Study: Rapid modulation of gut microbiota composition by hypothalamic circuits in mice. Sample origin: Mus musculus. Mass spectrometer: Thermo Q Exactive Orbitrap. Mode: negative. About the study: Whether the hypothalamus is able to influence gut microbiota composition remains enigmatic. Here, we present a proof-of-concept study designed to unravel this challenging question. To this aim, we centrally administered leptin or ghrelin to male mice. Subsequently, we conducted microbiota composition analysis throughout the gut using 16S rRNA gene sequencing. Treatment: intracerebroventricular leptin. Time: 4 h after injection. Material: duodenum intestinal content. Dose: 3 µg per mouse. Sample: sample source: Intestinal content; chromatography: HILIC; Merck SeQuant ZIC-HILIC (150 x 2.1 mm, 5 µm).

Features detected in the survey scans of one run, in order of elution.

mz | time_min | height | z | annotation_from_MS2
134.050 | 2.80 | 9.0e5 | - |
160.045 | 2.86 | 9.5e7 | 1 |
344.040 | 2.86 | 2.6e6 | 1 |
321.095 | 2.86 | 2.2e6 | - |
215.104 | 2.86 | 1.3e6 | - |
86.000 | 2.86 | 1.2e6 | - |
91.004 | 2.91 | 7.5e7 | 1 |
164.052 | 2.91 | 5.6e6 | 1 |
481.208 | 2.91 | 4.4e6 | 1 | C24H33O10-
119.036 | 2.91 | 1.5e6 | - |
328.188 | 2.91 | 1.1e6 | 1 |
68.995 | 2.91 | 9.3e5 | - |
159.031 | 2.97 | 1.5e6 | - |
165.024 | 2.97 | 1.4e6 | 1 |
231.099 | 2.97 | 1.1e6 | 1 |
110.977 | 3.02 | 4.1e7 | 1 |
206.046 | 3.02 | 2.7e7 | 1 |
318.029 | 3.02 | 5.3e6 | - |
242.023 | 3.02 | 3.8e6 | 1 |
269.041 | 3.02 | 2.1e6 | - |
343.082 | 3.02 | 1.3e6 | - |
162.057 | 3.02 | 9.0e5 | - |
126.906 | 3.08 | 3.8e7 | - |
196.977 | 3.18 | 8.7e6 | 1 |
61.988 | 3.24 | 6.8e6 | - |
512.269 | 3.29 | 1.3e8 | 1 | C26H42NO7S-
89.025 | 3.29 | 1.7e7 | - |
510.253 | 3.29 | 8.5e6 | 1 |
128.037 | 3.29 | 2.7e6 | - |
238.055 | 3.29 | 1.7e6 | - |
333.008 | 3.29 | 1.4e6 | - |
498.290 | 3.35 | 1.1e8 | 1 |
496.274 | 3.35 | 4.5e7 | 1 |
189.041 | 3.35 | 1.2e7 | 1 |
365.070 | 3.35 | 4.9e6 | 1 |
126.937 | 3.35 | 4.4e6 | - |
119.036 | 3.35 | 4.2e6 | 1 |
245.984 | 3.35 | 4.2e6 | - |
381.102 | 3.35 | 3.9e6 | 1 |
199.073 | 3.35 | 2.8e6 | 1 |
214.019 | 3.35 | 2.8e6 | - |
128.934 | 3.35 | 2.8e6 | 1 |
103.005 | 3.35 | 2.4e6 | - |
82.972 | 3.35 | 2.3e6 | - |
218.966 | 3.35 | 1.9e6 | - |
275.023 | 3.35 | 1.7e6 | - |
194.046 | 3.35 | 1.7e6 | - |
273.020 | 3.35 | 1.7e6 | 1 |
196.008 | 3.35 | 1.5e6 | - |
120.998 | 3.35 | 1.2e6 | - |
528.263 | 3.35 | 1.2e6 | - |
499.256 | 3.35 | 1.2e6 | - |
494.258 | 3.35 | 1.0e6 | 1 |
375.166 | 3.35 | 8.9e5 | 1 |
247.003 | 3.35 | 8.7e5 | - |
226.997 | 3.40 | 2.1e6 | 1 |
128.037 | 3.40 | 1.8e6 | - |
146.047 | 3.40 | 1.7e6 | - |
498.252 | 3.40 | 1.5e6 | - |
86.000 | 3.40 | 1.4e6 | - |
167.039 | 3.40 | 9.9e5 | - |
185.023 | 3.45 | 3.7e6 | - |
187.020 | 3.45 | 1.0e6 | - |
188.057 | 3.51 | 3.2e7 | 1 |
146.047 | 3.51 | 1.2e7 | 1 |
91.004 | 3.56 | 7.9e7 | - |
195.052 | 3.56 | 5.4e6 | 1 |
212.042 | 3.56 | 3.1e6 | 1 |
209.042 | 3.56 | 2.4e6 | 1 |
149.047 | 3.56 | 2.0e6 | 1 |
351.069 | 3.62 | 1.3e6 | 1 |
61.988 | 3.67 | 1.3e7 | - |
132.869 | 3.67 | 1.3e6 | - |
128.037 | 3.67 | 1.2e6 | - |
146.029 | 3.72 | 6.9e6 | - |
92.008 | 3.72 | 1.9e6 | - |
131.047 | 3.72 | 8.9e5 | - |
91.004 | 3.89 | 7.8e7 | 1 |
500.296 | 3.94 | 1.8e6 | - |
89.025 | 4.10 | 8.5e6 | - |
512.269 | 4.16 | 2.5e7 | 1 | C26H42NO7S-
496.273 | 4.16 | 2.2e6 | 1 |
212.003 | 4.21 | 9.7e5 | - |
117.021 | 4.27 | 1.2e6 | - |
515.267 | 4.27 | 9.7e5 | 1 |
89.025 | 4.32 | 9.6e6 | - |
312.095 | 4.37 | 6.2e6 | 1 |
217.083 | 4.37 | 2.5e6 | 1 |
86.000 | 4.37 | 1.3e6 | - |
302.066 | 4.37 | 1.0e6 | - |
91.004 | 4.43 | 7.8e7 | - |
254.982 | 4.43 | 6.1e6 | 1 | C6H7O9S-
117.021 | 4.43 | 1.4e6 | - |
174.042 | 4.48 | 4.8e6 | 1 |
747.519 | 4.48 | 1.7e6 | 1 | PG 34:1, C40H77O10P [M-H]-
136.029 | 4.48 | 1.1e6 | 1 |
135.033 | 4.54 | 1.2e8 | 1 |
181.038 | 4.54 | 3.8e6 | 1 |
271.069 | 4.54 | 9.3e5 | - |
171.009 | 4.59 | 1.8e6 | 1 |
91.004 | 4.70 | 7.7e7 | 1 |
185.023 | 4.70 | 8.8e6 | 1 |
149.047 | 4.70 | 2.4e6 | 1 |
212.042 | 4.70 | 1.9e6 | 1 |
187.073 | 4.81 | 9.4e6 | 1 |
250.068 | 4.81 | 9.4e5 | 1 |
61.988 | 4.86 | 5.8e6 | - |
147.031 | 4.86 | 4.6e6 | 1 |
132.869 | 4.86 | 1.2e6 | - |
61.988 | 4.92 | 6.5e6 | - |
226.997 | 4.92 | 5.9e6 | 1 |
195.052 | 4.92 | 5.6e6 | 1 |
105.020 | 4.92 | 4.1e6 | 1 |
126.937 | 4.92 | 1.5e6 | - |
254.015 | 4.92 | 1.5e6 | 1 |
117.021 | 4.92 | 1.5e6 | - |
86.000 | 4.92 | 1.4e6 | - |
404.193 | 4.92 | 1.3e6 | 1 |
68.996 | 4.92 | 1.1e6 | - |
421.137 | 4.97 | 9.4e5 | 1 | C18H21N4O8-
91.004 | 5.03 | 8.0e7 | 1 |
279.039 | 5.03 | 1.4e7 | 1 |
173.010 | 5.03 | 9.5e6 | 1 |
129.021 | 5.03 | 2.0e6 | 1 |
291.098 | 5.03 | 1.5e6 | 1 |
289.068 | 5.08 | 2.5e7 | 1 |
243.062 | 5.08 | 1.6e7 | 1 |
306.058 | 5.08 | 1.0e7 | 1 |
349.089 | 5.08 | 1.4e6 | 1 |
132.993 | 5.08 | 8.7e5 | - |
151.027 | 5.14 | 8.8e7 | 1 |
61.988 | 5.14 | 3.6e6 | - |
395.096 | 5.14 | 3.6e6 | 1 |
758.358 | 5.14 | 2.3e6 | 1 |
303.060 | 5.14 | 1.9e6 | - |
230.997 | 5.14 | 1.4e6 | 1 |
214.022 | 5.14 | 1.2e6 | 1 |
152.024 | 5.14 | 1.1e6 | 1 |
666.319 | 5.19 | 3.2e6 | 1 |
89.025 | 5.24 | 6.2e6 | - |
91.004 | 5.30 | 8.1e7 | 1 |
173.058 | 5.30 | 2.8e6 | 1 |
68.996 | 5.30 | 9.7e5 | - |
514.285 | 5.62 | 8.9e7 | 1 |
357.080 | 5.73 | 2.6e6 | 1 |
89.025 | 5.84 | 4.8e6 | - |
512.269 | 5.95 | 8.0e7 | 1 | C26H42NO7S-
487.237 | 6.05 | 3.6e6 | 1 |
510.253 | 6.05 | 1.3e6 | 1 |
133.016 | 6.11 | 3.2e7 | 1 |
89.025 | 6.11 | 6.4e6 | - |
61.988 | 6.11 | 3.0e6 | - |
226.997 | 6.11 | 2.1e6 | 1 |
254.015 | 6.11 | 1.7e6 | 1 |
135.972 | 6.11 | 1.1e6 | - |
146.029 | 6.11 | 9.5e5 | - |
91.004 | 6.16 | 9.7e7 | - |
203.068 | 6.16 | 6.3e6 | 1 |
266.063 | 6.16 | 1.7e6 | - |
239.044 | 6.16 | 1.1e6 | - |
247.094 | 6.22 | 1.7e6 | 1 | C9H15N2O6-
199.039 | 6.22 | 9.1e5 | - |
555.274 | 6.22 | 9.0e5 | 1 |
209.067 | 6.27 | 5.3e6 | 1 |
89.025 | 6.32 | 5.2e6 | - |
514.285 | 6.38 | 9.6e7 | 1 |
704.298 | 6.43 | 1.0e6 | - |
133.015 | 6.49 | 1.3e7 | - |
61.988 | 6.49 | 1.6e6 | - |
117.021 | 6.49 | 1.3e6 | - |
746.515 | 6.49 | 8.8e5 | 1 |
766.542 | 6.60 | 2.0e6 | 1 |
742.541 | 6.77 | 1.6e6 | 1 |
514.285 | 6.87 | 2.6e8 | 1 |
61.988 | 6.87 | 1.3e6 | - |
128.574 | 6.87 | 1.1e6 | - |
313.024 | 6.93 | 6.2e6 | - |
512.268 | 6.93 | 2.0e6 | 1 | C26H42NO7S-
89.025 | 6.98 | 6.7e6 | - |
180.982 | 6.98 | 1.5e6 | - |
228.010 | 7.04 | 2.2e6 | 2 |
133.016 | 7.09 | 1.7e7 | - |
237.025 | 7.09 | 3.7e6 | 1 |
528.263 | 7.09 | 2.2e6 | 1 |
377.070 | 7.09 | 1.1e6 | - |
166.019 | 7.14 | 5.4e6 | 1 |
173.010 | 7.14 | 3.4e6 | 1 |
99.010 | 7.14 | 2.6e6 | 1 |
129.021 | 7.14 | 2.0e6 | 1 |
219.015 | 7.14 | 1.4e6 | - |
111.010 | 7.14 | 1.2e6 | 1 |
143.000 | 7.14 | 1.2e6 | 1 |
358.045 | 7.14 | 9.8e5 | - |
325.041 | 7.14 | 8.6e5 | 1 |
270.946 | 7.20 | 2.3e7 | 1 |
89.025 | 7.20 | 7.7e6 | - |
243.171 | 7.20 | 1.2e6 | 1 |
91.002 | 7.20 | 9.4e5 | - |
254.951 | 7.25 | 8.7e5 | - |
256.949 | 7.25 | 8.5e5 | - |
